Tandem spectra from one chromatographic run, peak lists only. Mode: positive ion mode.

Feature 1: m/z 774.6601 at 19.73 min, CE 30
top [above 50% of base peak]: 184.073, 489.398, 507.439 | high [15-50%]: 564.260

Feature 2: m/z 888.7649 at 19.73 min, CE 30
top [above 50% of base peak]: 95.086, 109.101, 184.074, 858.183

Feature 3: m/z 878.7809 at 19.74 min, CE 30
top [above 50% of base peak]: 95.086, 121.101, 135.117, 149.132, 171.787, 261.975, 480.443, 589.519

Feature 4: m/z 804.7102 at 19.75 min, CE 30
top [above 50% of base peak]: 184.074 | high [15-50%]: 87.044, 156.271, 224.285, 340.540

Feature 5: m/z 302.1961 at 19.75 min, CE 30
top [above 50% of base peak]: 114.885, 149.834, 167.794

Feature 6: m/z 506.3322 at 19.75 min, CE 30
top [above 50% of base peak]: 88.112 | high [15-50%]: 102.128 | mid [4-15%]: 74.097, 190.230, 215.815, 401.230

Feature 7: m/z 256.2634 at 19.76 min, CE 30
top [above 50% of base peak]: 256.264 | mid [4-15%]: 66.919, 82.933, 194.010

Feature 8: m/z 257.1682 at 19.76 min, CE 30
top [above 50% of base peak]: 257.167 | mid [4-15%]: 238.929

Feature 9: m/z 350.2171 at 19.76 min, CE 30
top [above 50% of base peak]: 50.102, 50.849, 56.098, 57.225, 58.489, 90.306, 140.453, 146.223, 189.417, 192.970

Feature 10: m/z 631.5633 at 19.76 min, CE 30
top [above 50% of base peak]: 94.043, 438.078, 535.377, 569.038, 631.562

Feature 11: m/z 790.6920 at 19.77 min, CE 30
top [above 50% of base peak]: 89.060, 95.085, 109.101, 184.074 | high [15-50%]: 121.102, 133.086, 153.148, 161.132, 629.449, 784.803

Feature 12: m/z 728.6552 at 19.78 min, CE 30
top [above 50% of base peak]: 88.112, 119.086, 121.102, 131.084, 133.102, 147.117, 159.117, 173.132, 175.148, 285.223 | high [15-50%]: 81.070, 95.086, 117.070, 184.073, 439.481, 492.542

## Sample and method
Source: Caenorhabditis elegans
Acquired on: Thermo Orbitrap ID-X Tribrid
Study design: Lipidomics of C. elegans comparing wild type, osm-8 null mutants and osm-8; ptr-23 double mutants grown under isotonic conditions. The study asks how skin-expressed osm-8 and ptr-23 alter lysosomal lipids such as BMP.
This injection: genotype: osm-8(dr170) ptr-23(dr180) double mutant; material: whole worms (day 1 adults); method: positive mode lipidomics, C18; time: day 1 adult; medium: NGM plates with OP50, 51 mM NaCl
Dataset: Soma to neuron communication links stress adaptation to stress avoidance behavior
